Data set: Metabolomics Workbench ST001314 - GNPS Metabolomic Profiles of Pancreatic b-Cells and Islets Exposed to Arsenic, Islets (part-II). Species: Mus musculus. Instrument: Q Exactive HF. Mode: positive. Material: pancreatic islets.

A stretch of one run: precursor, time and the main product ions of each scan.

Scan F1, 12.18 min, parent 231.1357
strong (>30%): 217.0330 231.1332
medium (5-30%): 84.9600 173.0052 174.1284 184.9684 185.0054 187.0205 198.9893 199.0207 199.1080 202.9634 203.0168
weak (<5%): 169.0112

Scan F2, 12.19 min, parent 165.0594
strong (>30%): 84.9596
medium (5-30%): 102.9701 104.9483 106.9636 116.9857 120.0199 121.0163 134.9963
weak (<5%): 91.9391 104.9634 105.9650 120.9807 138.0305 152.9697

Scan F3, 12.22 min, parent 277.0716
strong (>30%): 277.0694
medium (5-30%): 57.0695 70.0648 84.9591 88.0748 106.0862 107.0891 108.0895 221.0818 231.0542 248.9375 259.2708 262.9238 262.9825

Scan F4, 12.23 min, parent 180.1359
strong (>30%): 84.9596
medium (5-30%): 102.9701 116.9858 134.9964
weak (<5%): 120.9807

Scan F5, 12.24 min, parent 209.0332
strong (>30%): 84.9596
medium (5-30%): 102.9702 144.9900 162.9964 177.0081
weak (<5%): 98.9865 100.9585 181.0062

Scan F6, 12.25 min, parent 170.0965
strong (>30%): 157.0179 170.0978
medium (5-30%): 74.9308 78.9498 88.9525 89.0707 108.9407 110.9568 114.9708 128.9864 143.0018 155.0030
weak (<5%): 106.9603 124.9689

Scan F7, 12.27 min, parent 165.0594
strong (>30%): 84.9597
medium (5-30%): 102.9702 104.9483 106.9637 116.9858 120.0201 120.9808 121.0165 134.9964
weak (<5%): 91.9393 104.9636 105.9648 138.0307 152.9702

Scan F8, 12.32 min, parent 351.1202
strong (>30%): 139.0153 272.9808 274.9789 351.1213
medium (5-30%): 196.9760 198.9708 215.0235 218.8681 322.9192
weak (<5%): 90.9768 102.9507 217.0233 297.7730

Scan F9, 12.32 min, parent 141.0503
strong (>30%): 113.0190 127.0346
medium (5-30%): 75.0997 82.9472 95.0083 96.9629 99.0038
weak (<5%): 98.9412 123.0577

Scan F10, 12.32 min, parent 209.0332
strong (>30%): 84.9596
medium (5-30%): 98.9863 102.9701 144.9898 162.9964 177.0070
weak (<5%): 100.9585 120.9806 181.0044

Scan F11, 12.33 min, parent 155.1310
strong (>30%): 113.0188 141.0135
medium (5-30%): 60.0810 95.0083 99.0032 106.9435 108.9590 123.0032 127.0345
weak (<5%): 90.9033 122.9743

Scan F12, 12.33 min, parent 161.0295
strong (>30%): 115.0145 127.0344 129.0301
medium (5-30%): 96.9375 113.0188 114.9482 119.0157 132.9583 133.0247 146.9726 147.0156 147.0408
weak (<5%): 97.0036 159.0124

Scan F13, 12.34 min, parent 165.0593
strong (>30%): 84.9596
medium (5-30%): 102.9701 104.9483 106.9636 116.9857 120.0199 120.9806 121.0163 134.9963
weak (<5%): 91.9392 104.9634 105.9647 138.0305 152.9691

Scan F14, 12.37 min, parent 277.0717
strong (>30%): 277.0726
medium (5-30%): 231.0558 248.9375 262.9299
weak (<5%): 84.9599 149.0246 208.8797 213.0448 220.9058 221.9385 230.9207 232.9231 234.9335 235.1696

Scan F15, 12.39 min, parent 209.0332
strong (>30%): 84.9596
medium (5-30%): 98.9865 102.9701 144.9903 162.9975 177.0088
weak (<5%): 100.9582 120.9806 181.0053

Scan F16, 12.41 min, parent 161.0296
strong (>30%): 115.0145 127.0345 129.0301
medium (5-30%): 96.9375 113.0186 114.9482 119.0156 132.9585 133.0248 146.9728 147.0160 147.0408
weak (<5%): 97.0034 159.0124

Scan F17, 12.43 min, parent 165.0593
strong (>30%): 84.9596
medium (5-30%): 102.9702 104.9484 106.9637 116.9858 120.0200 120.9808 121.0165 134.9964
weak (<5%): 91.9392 104.9635 105.9651 138.0303 152.9699

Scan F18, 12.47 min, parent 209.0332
strong (>30%): 84.9596
medium (5-30%): 98.9866 102.9702 144.9901 162.9978 177.0121
weak (<5%): 100.9583 120.9809 181.0043

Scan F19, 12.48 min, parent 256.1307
strong (>30%): 242.9285 256.1287
medium (5-30%): 84.9595 186.9352 196.9196 203.9382 204.9468 210.9497 214.9310 216.9120 224.0622 226.0420 228.9550 241.9462

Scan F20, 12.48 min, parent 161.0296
strong (>30%): 115.0146 127.0346 129.0303
medium (5-30%): 96.9376 113.0190 114.9482 119.0163 132.9586 133.0248 146.9729 147.0161 147.0410
weak (<5%): 97.0037 159.0126

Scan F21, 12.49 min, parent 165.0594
strong (>30%): 84.9596
medium (5-30%): 102.9702 104.9484 106.9637 116.9858 120.0200 120.9806 121.0165 134.9964
weak (<5%): 91.9392 104.9635 105.9648 138.0305 152.9693

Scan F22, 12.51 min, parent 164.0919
strong (>30%): 88.9684 99.9351 101.0083 104.9634 117.9459 119.0189 132.9583
medium (5-30%): 72.9371 74.9528 90.9477 118.9428 122.9739 131.9616 150.9688

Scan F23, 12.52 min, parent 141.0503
strong (>30%): 113.0189 127.0345
medium (5-30%): 95.0085 96.9626
weak (<5%): 75.0998 82.9465 99.0033

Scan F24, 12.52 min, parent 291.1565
strong (>30%): 291.1549
medium (5-30%): 56.9648 84.9596 176.0804 213.0786 231.0904 243.2509 249.1026
weak (<5%): 137.0569 244.9233 245.0645 245.1085 261.8854 277.9163

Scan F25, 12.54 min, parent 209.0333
strong (>30%): 84.9596
medium (5-30%): 102.9701 144.9900 162.9975 177.0091
weak (<5%): 98.9865 100.9582 120.9807 181.0056

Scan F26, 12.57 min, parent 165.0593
strong (>30%): 84.9596
medium (5-30%): 102.9701 104.9483 106.9636 116.9857 120.0199 120.9805 121.0163 134.9964 138.0304
weak (<5%): 91.9391 104.9634 105.9647 152.9690

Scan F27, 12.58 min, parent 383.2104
strong (>30%): 56.9650 213.0795 231.0901
medium (5-30%): 71.9520 72.9598 121.0617 123.0421 137.0568 195.0688 227.0956 245.1061 249.1003 351.1855 369.1953

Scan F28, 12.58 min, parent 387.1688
strong (>30%): 185.0120 203.0224 355.1408 373.1508
medium (5-30%): 167.0031 221.0326 245.1061 263.1157 356.1469 369.1951
weak (<5%): 141.0225 217.0376 227.0965

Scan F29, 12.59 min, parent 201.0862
strong (>30%): 106.9434 108.9592 154.9646
medium (5-30%): 93.9356 94.9442 113.0711 122.9742 124.9536 136.9540 140.9494 159.0128 168.9806 172.9761 187.0199

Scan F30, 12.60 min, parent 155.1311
strong (>30%): 113.0188 141.0134
medium (5-30%): 60.0809 95.0085 99.0032 106.9435 108.9590 123.0031 127.0344
weak (<5%): 122.9742

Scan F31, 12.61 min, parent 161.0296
strong (>30%): 115.0146 127.0346 129.0302
medium (5-30%): 96.9376 113.0188 114.9486 132.9585 133.0248 146.9730 147.0157 147.0410
weak (<5%): 97.0038 119.0189 159.0137

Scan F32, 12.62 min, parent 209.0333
strong (>30%): 84.9597
medium (5-30%): 98.9866 102.9703 144.9900 162.9976 177.0085
weak (<5%): 100.9583 120.9811 181.0056

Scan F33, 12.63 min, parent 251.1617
strong (>30%): 206.9800 251.1651
medium (5-30%): 84.9597 98.9843 188.9700 192.9655 205.0106 218.9823 220.9971 236.9912
weak (<5%): 174.9968 191.0254 219.0561 219.1337

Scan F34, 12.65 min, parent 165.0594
strong (>30%): 84.9596
medium (5-30%): 102.9702 104.9482 106.9637 116.9857 120.0199 120.9806 121.0162 134.9963
weak (<5%): 91.9393 104.9635 105.9647 138.0307 152.9700

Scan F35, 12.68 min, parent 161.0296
strong (>30%): 115.0145 127.0345 129.0302
medium (5-30%): 96.9375 113.0187 114.9481 119.0165 132.9585 133.0249 146.9728 147.0161 147.0406
weak (<5%): 97.0040 159.0131

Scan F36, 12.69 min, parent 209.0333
strong (>30%): 84.9597
medium (5-30%): 102.9702 144.9900 162.9975 177.0096
weak (<5%): 98.9864 100.9581 120.9810 181.0049

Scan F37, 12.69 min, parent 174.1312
strong (>30%): 160.0139 174.1291
medium (5-30%): 98.9594 118.0678 132.0816 160.9609 161.0099
weak (<5%): 114.9639 117.9663 131.9815 142.9486 145.9973 157.9976 159.0154

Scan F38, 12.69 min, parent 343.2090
strong (>30%): 84.9597 297.0644 343.2092
medium (5-30%): 149.0596 241.0381 297.8749 311.0853 315.0727 315.8836 329.8991
weak (<5%): 102.9702 279.0570 298.0684 311.1542

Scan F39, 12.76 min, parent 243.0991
strong (>30%): 81.0695 132.9026 147.1166 165.1267 181.9163 183.9110 184.9119 196.9191 196.9655 210.9368 214.9305 214.9774 226.0810 228.9463

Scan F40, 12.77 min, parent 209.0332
strong (>30%): 84.9596
medium (5-30%): 102.9701 144.9851 162.9960 177.0082
weak (<5%): 98.9865 100.9582 120.9808 181.0039

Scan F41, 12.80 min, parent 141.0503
strong (>30%): 113.0189 127.0346
medium (5-30%): 95.0088 96.9628
weak (<5%): 75.0995 99.0028

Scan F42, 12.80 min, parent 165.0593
strong (>30%): 84.9596
medium (5-30%): 91.9394 102.9702 104.9483 106.9636 116.9858 120.0199 121.0164 134.9965
weak (<5%): 70.9802 104.9635 120.9806 138.0303 152.9692

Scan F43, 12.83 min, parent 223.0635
strong (>30%): 84.9598 127.9566 145.9667 149.0246 163.0284 163.9769 177.9633 177.9945 191.0240 207.0339
medium (5-30%): 90.9478 149.9621 159.9826 191.1044

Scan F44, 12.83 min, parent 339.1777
strong (>30%): 339.1732
medium (5-30%): 180.0350 221.0746 307.1925 311.0457
weak (<5%): 50.9440 84.9582 220.8643 223.1291 293.0295 321.1338

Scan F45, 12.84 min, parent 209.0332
strong (>30%): 84.9596
medium (5-30%): 98.9865 102.9701 144.9897 162.9966 177.0086
weak (<5%): 100.9584 120.9807 181.0034

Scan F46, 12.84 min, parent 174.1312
strong (>30%): 160.0140 174.1291
medium (5-30%): 98.9594 118.0678 132.0813 159.0156 160.9618 161.0100
weak (<5%): 114.9644 117.9661 131.9823 142.9490 145.9981 157.9981

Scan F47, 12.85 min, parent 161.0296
strong (>30%): 115.0145 127.0345 129.0302
medium (5-30%): 96.9376 113.0187 114.9486 119.0164 132.9584 133.0248 146.9730 147.0155 147.0409
weak (<5%): 97.0036 159.0142

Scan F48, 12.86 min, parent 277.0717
strong (>30%): 277.0709
medium (5-30%): 84.9597 90.9765 95.0494 140.1392 173.0811 230.9189 231.0539 235.1689 244.9202 248.9363 262.9276 262.9837 263.9399

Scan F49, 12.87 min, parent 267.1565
strong (>30%): 90.9766 206.9278 224.9329 235.1675
medium (5-30%): 84.9584 95.0841 109.0996 113.0576 119.0825 140.8914 220.9005 240.9058 249.1848 253.9112

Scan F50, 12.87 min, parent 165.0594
strong (>30%): 84.9596
medium (5-30%): 91.9391 102.9701 104.9483 106.9636 116.9857 120.0199 120.9804 121.0163 134.9965 138.0305
weak (<5%): 102.0092 105.9648 152.9699

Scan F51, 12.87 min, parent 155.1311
strong (>30%): 113.0189 141.0135
medium (5-30%): 60.0810 95.0083 99.0033 106.9435 108.9590 123.0030 127.0347
weak (<5%): 80.9930 90.9032 122.9746 140.9410

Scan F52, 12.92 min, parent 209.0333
strong (>30%): 84.9596
medium (5-30%): 102.9701 144.9897 162.9959 177.0082
weak (<5%): 98.9863 100.9582 181.0035

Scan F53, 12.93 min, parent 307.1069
strong (>30%): 307.1069
medium (5-30%): 84.9595 90.9763 232.9279 233.1048 239.1619 249.1824 250.9367
weak (<5%): 158.9274 186.9229 247.1226 260.8923 261.1016 278.9025

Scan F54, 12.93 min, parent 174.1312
strong (>30%): 160.0141 174.1290
medium (5-30%): 98.9594 118.0676 132.0812 142.9493 159.0155 160.9613 161.0100
weak (<5%): 114.9646 117.9662 131.9821 145.9967 157.9985

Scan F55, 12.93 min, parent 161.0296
strong (>30%): 115.0145 127.0344 129.0301
medium (5-30%): 96.9375 113.0185 114.9484 132.9586 133.0247 146.9728 147.0153 147.0406
weak (<5%): 97.0040 119.0159 159.0140

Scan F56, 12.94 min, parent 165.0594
strong (>30%): 84.9597
medium (5-30%): 91.9394 102.9702 104.9484 106.9638 116.9858 120.0201 120.9807 121.0164 134.9965 138.0306 152.9694
weak (<5%): 102.0094 105.9649

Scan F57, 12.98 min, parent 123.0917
strong (>30%): 106.9434 123.0950
medium (5-30%): 60.9379 93.9356 108.9590
weak (<5%): 59.9302 76.9325 77.9408 81.0698 94.9438 95.9513 109.9669 113.0186 120.9590

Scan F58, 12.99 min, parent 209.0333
strong (>30%): 84.9596
medium (5-30%): 102.9702 144.9897 162.9963 177.0086
weak (<5%): 98.9866 100.9582 162.9592 181.0036

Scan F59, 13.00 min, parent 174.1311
strong (>30%): 160.0139 174.1287
medium (5-30%): 98.9594 118.0674 131.9819 132.0813 159.0150 160.9610 161.0099
weak (<5%): 114.9641 116.9669 117.9662 142.9494 145.9979

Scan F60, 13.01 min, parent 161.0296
strong (>30%): 115.0145 127.0345 129.0301
medium (5-30%): 96.9376 113.0187 114.9481 119.0161 132.9584 133.0248 146.9732 147.0152 147.0405
weak (<5%): 97.0038 159.0129

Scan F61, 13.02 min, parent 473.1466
strong (>30%): 409.1744 473.1457
medium (5-30%): 60.0810
weak (<5%): 410.1780

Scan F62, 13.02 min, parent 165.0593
strong (>30%): 84.9597
medium (5-30%): 91.9394 102.9702 104.9484 106.9637 116.9858 120.0201 120.9808 121.0164 134.9964 138.0306 152.9693
weak (<5%): 102.0094 104.9635

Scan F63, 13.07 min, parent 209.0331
strong (>30%): 84.9596
medium (5-30%): 102.9702 144.9895 162.9973 177.0076
weak (<5%): 98.9865 100.9583 120.9807 162.9595 181.0040

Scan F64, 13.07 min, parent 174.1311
strong (>30%): 160.0139 174.1286
medium (5-30%): 98.9593 118.0675 132.0811 142.9490 160.9612 161.0099
weak (<5%): 114.9641 116.9667 117.9660 131.9820 132.9785 159.0151

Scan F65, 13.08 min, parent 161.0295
strong (>30%): 115.0145 127.0345 129.0302
medium (5-30%): 96.9376 113.0190 114.9481 119.0164 132.9587 133.0247 146.9729 147.0162 147.0411
weak (<5%): 97.0037 159.0130

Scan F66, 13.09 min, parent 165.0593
strong (>30%): 84.9596
medium (5-30%): 91.9393 102.9702 104.9483 106.9637 116.9858 120.0200 120.9806 121.0163 134.9963 138.0304
weak (<5%): 70.9802 105.9649 152.9686

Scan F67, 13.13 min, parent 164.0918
strong (>30%): 88.9683 99.9350 101.0083 104.9633 117.9457 119.0189 132.9582
medium (5-30%): 68.9822 72.9371 74.9527 90.9477 118.9428 131.9613 150.9687

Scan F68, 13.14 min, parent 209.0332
strong (>30%): 84.9596
medium (5-30%): 102.9701 144.9893 162.9964 177.0109
weak (<5%): 98.9865 100.9583 120.9808 162.9593 181.0043

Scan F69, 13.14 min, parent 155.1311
strong (>30%): 113.0188 141.0134
medium (5-30%): 60.0809 95.0080 99.0031 106.9434 108.9589 123.0029 127.0345
weak (<5%): 80.9924 90.9032 122.9748

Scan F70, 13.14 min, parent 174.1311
strong (>30%): 160.0140 174.1288
medium (5-30%): 98.9594 118.0675 132.0812 142.9493 159.0154 160.9614 161.0100
weak (<5%): 84.9440 114.9638 117.9661 131.9818 157.9975

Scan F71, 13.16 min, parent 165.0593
strong (>30%): 84.9597
medium (5-30%): 91.9394 102.0093 102.9702 104.9483 106.9637 116.9857 120.0200 120.9807 121.0164 134.9965 138.0307 152.9692
weak (<5%): 70.9802

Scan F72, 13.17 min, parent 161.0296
strong (>30%): 115.0146 127.0345 129.0302
medium (5-30%): 96.9376 113.0189 114.9486 119.0164 132.9589 133.0249 146.9729 147.0157 147.0407
weak (<5%): 97.0041 159.0135

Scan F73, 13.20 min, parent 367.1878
strong (>30%): 367.1902
medium (5-30%): 183.1856 349.3217 353.0640
weak (<5%): 81.0690 90.9771 172.1142 184.1697 185.9283 231.9854 234.1128 321.1178 335.2141 354.0735

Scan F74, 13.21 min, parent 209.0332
strong (>30%): 84.9596
medium (5-30%): 102.9702 144.9898 162.9972 177.0091
weak (<5%): 98.9865 100.9581 120.9807 181.0047

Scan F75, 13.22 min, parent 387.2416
strong (>30%): 233.1057
medium (5-30%): 197.0837 215.0954 247.1207 251.1165 369.1973 373.2297
weak (<5%): 60.0809 185.0115 203.0228 265.1302 355.1361 355.2168

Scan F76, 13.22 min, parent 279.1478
strong (>30%): 232.9278 233.1043
medium (5-30%): 84.9596 158.9278 158.9949 174.9896 177.0057 215.0564 215.0967 219.1275 237.1401 247.1193 250.9388 251.1142

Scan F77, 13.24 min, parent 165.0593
strong (>30%): 84.9596
medium (5-30%): 91.9394 102.9701 104.9482 106.9636 116.9857 120.0199 120.9807 121.0163 134.9963 138.0305 152.9688
weak (<5%): 70.9802 102.0092

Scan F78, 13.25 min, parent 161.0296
strong (>30%): 115.0144 127.0344 129.0300
medium (5-30%): 96.9376 113.0187 114.9481 132.9586 133.0247 146.9727 147.0150 147.0405
weak (<5%): 97.0037 119.0164

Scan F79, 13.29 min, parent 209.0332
strong (>30%): 84.9597
medium (5-30%): 102.9702 144.9893 162.9960 177.0087
weak (<5%): 98.9864 100.9581 162.9588 181.0033

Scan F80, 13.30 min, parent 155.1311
strong (>30%): 113.0188 141.0135
medium (5-30%): 60.0810 95.0082 99.0033 106.9435 108.9589 123.0032 127.0345
weak (<5%): 80.9928 90.9034 122.9750

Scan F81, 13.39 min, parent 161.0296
strong (>30%): 115.0144 127.0345 129.0301
medium (5-30%): 96.9374 113.0187 114.9483 132.9583 133.0247 146.9731 147.0151 147.0403
weak (<5%): 97.0037 119.0160

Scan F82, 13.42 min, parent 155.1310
strong (>30%): 113.0189 141.0136
medium (5-30%): 60.0809 95.0081 99.0032 106.9434 108.9590 123.0034 127.0343
weak (<5%): 80.9929 120.9589 122.9742 124.9537 140.9406

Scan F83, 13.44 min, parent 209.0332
strong (>30%): 84.9596
medium (5-30%): 102.9701 144.9895 162.9961 177.0083
weak (<5%): 98.9864 100.9581 120.9807 181.0031

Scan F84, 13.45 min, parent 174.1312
strong (>30%): 160.0139 174.1285
medium (5-30%): 98.9593 118.0672 132.0810 160.9608 161.0097
weak (<5%): 114.9643 130.9821 131.9821 132.9786 142.9493 145.9973 159.0155

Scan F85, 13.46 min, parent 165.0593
strong (>30%): 84.9597 120.0201
medium (5-30%): 91.9395 102.0095 102.9702 104.9484 106.9637 116.9857 119.0190 120.9806 121.0165 134.9965 138.0305 152.9693

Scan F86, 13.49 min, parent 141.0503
strong (>30%): 113.0189 127.0345
medium (5-30%): 95.0085
weak (<5%): 82.9465 96.9628 127.0128

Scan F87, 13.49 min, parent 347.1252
strong (>30%): 315.1455 347.1266
medium (5-30%): 88.9526 90.9776 135.1173 207.0521 297.1389 333.1606
weak (<5%): 95.0862 106.9637 107.0857 179.0580 191.1805 233.0679

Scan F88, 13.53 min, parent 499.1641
strong (>30%): 98.9749 124.9905 143.0013 185.0115 471.1666 499.1631
medium (5-30%): 116.9854 161.0128 203.0225 251.0594 259.0658 277.0753 365.0935 453.1590

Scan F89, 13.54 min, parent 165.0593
strong (>30%): 84.9597 120.0201
medium (5-30%): 91.9394 102.9703 104.9483 106.9638 116.9858 119.0189 120.9807 121.0164 122.9583 134.9965 138.0304 152.9692

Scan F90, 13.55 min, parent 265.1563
strong (>30%): 60.0810 84.9600 202.9835 218.9469 219.0266 220.9951 232.9254 232.9961 237.9074 251.0055
medium (5-30%): 158.9269 190.9854 236.9572 250.9392

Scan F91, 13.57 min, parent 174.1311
strong (>30%): 98.9594 160.0139 174.1285
medium (5-30%): 118.0672 131.9819 132.0813 142.9490 160.9608 161.0100
weak (<5%): 84.9436 114.9640 145.9977 159.0151 159.1039
